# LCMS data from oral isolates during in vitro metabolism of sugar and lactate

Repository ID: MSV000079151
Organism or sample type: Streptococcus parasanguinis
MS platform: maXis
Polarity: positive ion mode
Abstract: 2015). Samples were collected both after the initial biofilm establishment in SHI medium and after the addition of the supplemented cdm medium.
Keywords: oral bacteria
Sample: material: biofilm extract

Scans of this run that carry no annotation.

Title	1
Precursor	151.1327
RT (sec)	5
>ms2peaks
120.081, 20 | 132.002, 7 | 134.097, 40 | 135.104, 100 | 135.137, 5 |
136.107, 20 | 151.130, 23

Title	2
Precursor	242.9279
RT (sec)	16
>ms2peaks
106.953, 7 | 114.894, 21 | 122.880, 5 | 151.987, 11 | 196.876, 9 |
201.209, 7 | 203.052, 100 | 203.238, 9 | 203.840, 7 | 204.016, 5 |
204.056, 12

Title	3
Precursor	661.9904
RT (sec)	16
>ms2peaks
96.922, 4 | 112.896, 6 | 180.903, 4 | 196.874, 4 | 300.907, 5 |
318.805, 4 | 365.102, 6 | 659.982, 100 | 661.983, 13

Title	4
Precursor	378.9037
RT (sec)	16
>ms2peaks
138.909, 10 | 140.068, 16 | 142.948, 25 | 164.928, 100 | 189.086, 11 |
196.865, 18 | 196.983, 8 | 198.099, 9 | 198.865, 15 | 199.017, 8 |
200.044, 10 | 200.857, 15 | 202.068, 16 | 203.053, 33 | 218.935, 8 |
220.851, 7 | 253.114, 7 | 258.855, 9 | 262.057, 10 | 284.977, 9 |
306.871, 19 | 321.002, 7

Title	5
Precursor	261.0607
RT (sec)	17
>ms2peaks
98.983, 19 | 142.946, 2 | 143.035, 3 | 145.052, 7 | 155.039, 3 |
163.058, 3 | 164.929, 9 | 165.061, 3 | 188.026, 3 | 201.042, 3 |
201.101, 3 | 203.051, 4 | 213.932, 3 | 219.109, 3 | 222.888, 4 |
229.031, 21 | 230.037, 4 | 243.044, 4 | 244.894, 3 | 247.040, 3 |
259.070, 3 | 261.058, 100

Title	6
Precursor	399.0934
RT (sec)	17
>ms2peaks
98.924, 7 | 158.925, 9 | 164.931, 6 | 170.077, 5 | 177.033, 5 |
180.905, 100 | 182.903, 6 | 216.074, 5 | 216.832, 5 | 216.881, 6 |
218.827, 10 | 218.876, 10 | 219.024, 22 | 219.985, 6 | 220.030, 9 |
220.059, 5 | 221.020, 6 | 236.045, 6 | 247.056, 5 | 261.053, 5 |
282.853, 8 | 322.841, 6

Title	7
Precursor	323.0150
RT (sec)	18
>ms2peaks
109.030, 7 | 124.938, 7 | 127.040, 4 | 142.948, 100 | 145.047, 6 |
158.924, 5 | 164.931, 12 | 203.053, 15 | 204.054, 7 | 231.049, 5 |
284.887, 4 | 306.013, 4

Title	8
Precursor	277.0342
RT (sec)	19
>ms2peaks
97.028, 13 | 98.920, 10 | 98.984, 95 | 118.922, 12 | 127.037, 35 |
136.925, 11 | 145.049, 100 | 158.920, 10 | 163.060, 43 | 163.976, 11 |
177.955, 11 | 178.043, 12 | 180.899, 14 | 185.038, 14 | 185.911, 12 |
186.074, 10 | 197.956, 11 | 220.035, 14 | 225.012, 26 | 231.106, 10 |
244.087, 10 | 277.032, 32

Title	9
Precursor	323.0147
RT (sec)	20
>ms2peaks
109.021, 10 | 115.037, 20 | 124.938, 13 | 127.039, 21 | 128.043, 10 |
136.925, 11 | 142.948, 100 | 144.945, 12 | 145.012, 13 | 145.051, 26 |
154.948, 10 | 161.092, 10 | 163.059, 14 | 167.064, 11 | 187.987, 12 |
202.968, 18 | 203.052, 21 | 209.090, 11 | 211.980, 10 | 229.976, 15 |
248.977, 11 | 267.875, 9

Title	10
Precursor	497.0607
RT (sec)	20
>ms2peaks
142.944, 8 | 171.028, 5 | 180.906, 5 | 180.973, 6 | 196.951, 20 |
198.985, 5 | 200.974, 5 | 203.052, 5 | 214.962, 18 | 229.029, 13 |
229.170, 6 | 238.925, 5 | 256.971, 7 | 261.058, 100 | 262.057, 21 |
316.953, 5 | 316.994, 16 | 318.894, 5 | 335.005, 9 | 379.035, 6 |
399.010, 5 | 497.062, 5

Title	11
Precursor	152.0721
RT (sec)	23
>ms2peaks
104.982, 4 | 106.066, 5 | 110.011, 4 | 110.975, 4 | 120.080, 5 |
134.095, 35 | 135.104, 75 | 136.109, 10 | 150.127, 100

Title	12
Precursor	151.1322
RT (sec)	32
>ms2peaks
47.958, 6 | 102.969, 4 | 106.070, 5 | 107.085, 5 | 110.006, 4 |
110.975, 5 | 111.971, 4 | 115.965, 5 | 119.074, 5 | 120.080, 13 |
121.096, 5 | 122.914, 5 | 131.074, 4 | 132.006, 5 | 133.006, 4 |
134.096, 35 | 135.104, 100 | 136.107, 25 | 136.934, 5 | 151.130, 28

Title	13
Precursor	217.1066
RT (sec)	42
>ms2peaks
107.060, 13 | 118.922, 12 | 127.991, 16 | 129.076, 17 | 132.979, 16 |
146.994, 25 | 148.045, 16 | 154.938, 11 | 154.992, 13 | 155.968, 12 |
168.116, 18 | 168.979, 14 | 169.010, 14 | 174.989, 13 | 186.976, 10 |
193.006, 14 | 196.929, 12 | 200.997, 11 | 208.136, 12 | 210.904, 12 |
214.998, 15 | 217.104, 100

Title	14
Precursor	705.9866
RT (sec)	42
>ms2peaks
181.035, 11 | 282.914, 10 | 340.839, 12 | 344.874, 13 | 419.061, 10 |
448.161, 14 | 487.263, 12 | 489.392, 18 | 539.953, 10 | 552.843, 14 |
553.967, 11 | 557.852, 15 | 562.440, 13 | 575.914, 11 | 602.010, 23 |
602.052, 24 | 603.030, 10 | 619.963, 18 | 644.008, 100 | 645.012, 17 |
670.913, 11 | 705.983, 29

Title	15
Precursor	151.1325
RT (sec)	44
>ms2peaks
94.080, 5 | 106.064, 6 | 108.084, 6 | 110.015, 7 | 118.062, 4 |
120.079, 5 | 121.088, 12 | 122.092, 5 | 128.957, 5 | 131.003, 5 |
132.004, 15 | 134.095, 58 | 135.104, 100 | 136.107, 11 | 136.934, 5 |
137.114, 4 | 138.113, 6 | 139.997, 5 | 146.996, 5 | 148.113, 6 |
149.135, 6 | 151.129, 26

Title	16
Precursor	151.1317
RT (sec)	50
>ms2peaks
106.068, 5 | 120.080, 7 | 121.089, 5 | 122.096, 4 | 128.020, 5 |
130.967, 9 | 132.001, 7 | 134.098, 37 | 134.124, 7 | 134.946, 5 |
135.104, 100 | 136.105, 22 | 136.160, 4 | 136.932, 7 | 146.996, 8 |
151.130, 69

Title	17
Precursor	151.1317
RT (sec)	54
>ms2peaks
104.909, 8 | 105.003, 7 | 106.064, 20 | 107.007, 6 | 107.073, 8 |
110.009, 6 | 110.977, 7 | 116.929, 8 | 119.072, 5 | 120.082, 20 |
120.101, 6 | 121.001, 6 | 122.096, 6 | 130.046, 8 | 132.006, 19 |
134.096, 57 | 134.124, 6 | 135.104, 100 | 135.135, 7 | 136.106, 24 |
148.108, 6 | 151.131, 20

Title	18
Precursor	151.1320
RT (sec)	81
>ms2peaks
103.054, 5 | 104.010, 4 | 107.050, 9 | 108.084, 6 | 110.009, 7 |
120.081, 28 | 121.080, 9 | 121.104, 8 | 122.094, 7 | 128.959, 4 |
132.001, 7 | 132.078, 13 | 133.011, 9 | 133.043, 6 | 134.096, 53 |
135.104, 100 | 136.107, 9 | 136.827, 5 | 137.062, 4 | 148.113, 6 |
151.130, 31

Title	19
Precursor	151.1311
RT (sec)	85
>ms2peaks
93.070, 6 | 94.061, 9 | 107.064, 6 | 108.078, 7 | 110.979, 9 |
111.011, 7 | 120.081, 11 | 121.087, 6 | 127.000, 5 | 128.988, 8 |
132.010, 6 | 134.097, 27 | 135.104, 100 | 135.129, 12 | 136.106, 5 |
149.113, 6 | 151.131, 46

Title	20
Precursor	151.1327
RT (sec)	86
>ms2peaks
94.067, 6 | 103.062, 5 | 107.073, 6 | 115.957, 5 | 116.929, 5 |
119.020, 7 | 120.080, 9 | 134.097, 27 | 135.104, 100 | 136.108, 13 |
138.043, 6 | 145.020, 5 | 148.116, 7 | 151.129, 14

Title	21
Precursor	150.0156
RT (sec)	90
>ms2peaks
106.068, 13 | 109.979, 12 | 111.013, 9 | 111.076, 10 | 112.991, 10 |
116.970, 11 | 117.059, 13 | 121.087, 7 | 132.009, 21 | 133.091, 6 |
134.095, 36 | 134.133, 7 | 134.161, 5 | 135.104, 100 | 135.128, 5 |
136.028, 9 | 136.111, 24 | 137.109, 6 | 146.881, 10

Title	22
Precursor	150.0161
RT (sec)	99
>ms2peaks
97.012, 14 | 104.055, 11 | 106.009, 11 | 107.050, 13 | 107.071, 8 |
110.976, 11 | 111.006, 11 | 115.937, 4 | 116.996, 12 | 120.080, 13 |
121.085, 9 | 129.985, 8 | 132.083, 10 | 133.008, 20 | 134.097, 37 |
135.104, 100 | 136.104, 21 | 146.996, 11 | 148.113, 8 | 150.013, 19

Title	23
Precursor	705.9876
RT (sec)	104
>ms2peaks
267.009, 9 | 359.944, 10 | 471.373, 8 | 523.032, 7 | 531.968, 13 |
548.854, 6 | 553.601, 8 | 576.946, 8 | 583.066, 8 | 593.013, 7 |
602.026, 18 | 603.977, 9 | 609.045, 11 | 613.513, 7 | 617.982, 7 |
623.028, 7 | 644.010, 100 | 645.007, 13 | 645.967, 7 | 646.003, 7 |
678.009, 7 | 705.981, 29

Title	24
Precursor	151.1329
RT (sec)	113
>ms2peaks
106.067, 15 | 110.007, 11 | 116.929, 7 | 121.088, 10 | 128.981, 9 |
129.013, 12 | 130.969, 7 | 131.959, 7 | 132.003, 11 | 134.098, 52 |
135.105, 100 | 136.106, 38 | 146.030, 7 | 151.130, 24

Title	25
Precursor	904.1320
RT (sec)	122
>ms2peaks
283.103, 27 | 383.341, 8 | 421.370, 10 | 459.967, 11 | 505.048, 10 |
556.865, 8 | 577.970, 8 | 592.892, 9 | 598.385, 9 | 622.025, 9 |
624.848, 10 | 644.008, 100 | 645.012, 14 | 646.004, 9 | 647.015, 8 |
648.499, 9 | 654.824, 8 | 657.475, 10 | 733.071, 10 | 756.829, 13 |
782.335, 10 | 788.911, 9

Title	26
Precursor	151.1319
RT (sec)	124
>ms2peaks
106.062, 11 | 110.974, 19 | 120.079, 11 | 128.988, 11 | 132.003, 12 |
133.004, 12 | 134.098, 41 | 134.953, 9 | 135.105, 100 | 136.104, 25 |
136.941, 8 | 151.129, 19

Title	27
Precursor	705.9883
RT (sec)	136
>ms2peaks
135.003, 7 | 193.080, 9 | 363.066, 10 | 409.944, 8 | 416.953, 8 |
422.891, 7 | 435.424, 8 | 468.440, 8 | 470.445, 8 | 487.922, 8 |
553.995, 7 | 557.377, 7 | 581.429, 8 | 582.011, 8 | 601.993, 7 |
602.027, 12 | 602.516, 8 | 640.995, 7 | 644.006, 100 | 645.012, 24 |
667.993, 9 | 705.978, 9

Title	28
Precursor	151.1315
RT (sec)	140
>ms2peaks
65.047, 8 | 94.065, 9 | 110.975, 7 | 115.056, 10 | 120.083, 26 |
122.092, 10 | 128.045, 10 | 131.927, 8 | 132.008, 12 | 132.997, 11 |
134.096, 26 | 135.104, 100 | 136.105, 38 | 136.153, 6 | 137.104, 7 |
151.131, 41

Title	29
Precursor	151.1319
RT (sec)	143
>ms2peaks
104.008, 5 | 107.089, 5 | 117.067, 11 | 118.066, 11 | 118.987, 8 |
120.089, 15 | 131.005, 10 | 132.004, 7 | 134.095, 40 | 135.104, 100 |
136.107, 12 | 136.974, 6 | 151.130, 27

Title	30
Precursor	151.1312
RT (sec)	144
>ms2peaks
90.977, 12 | 107.071, 8 | 108.074, 8 | 110.013, 15 | 110.063, 11 |
110.971, 10 | 117.934, 11 | 120.081, 10 | 122.101, 5 | 128.023, 7 |
132.007, 10 | 133.926, 10 | 134.016, 8 | 134.095, 70 | 134.939, 15 |
135.104, 100 | 136.111, 12 | 137.034, 11 | 138.178, 4 | 141.050, 11 |
146.994, 6 | 151.130, 34
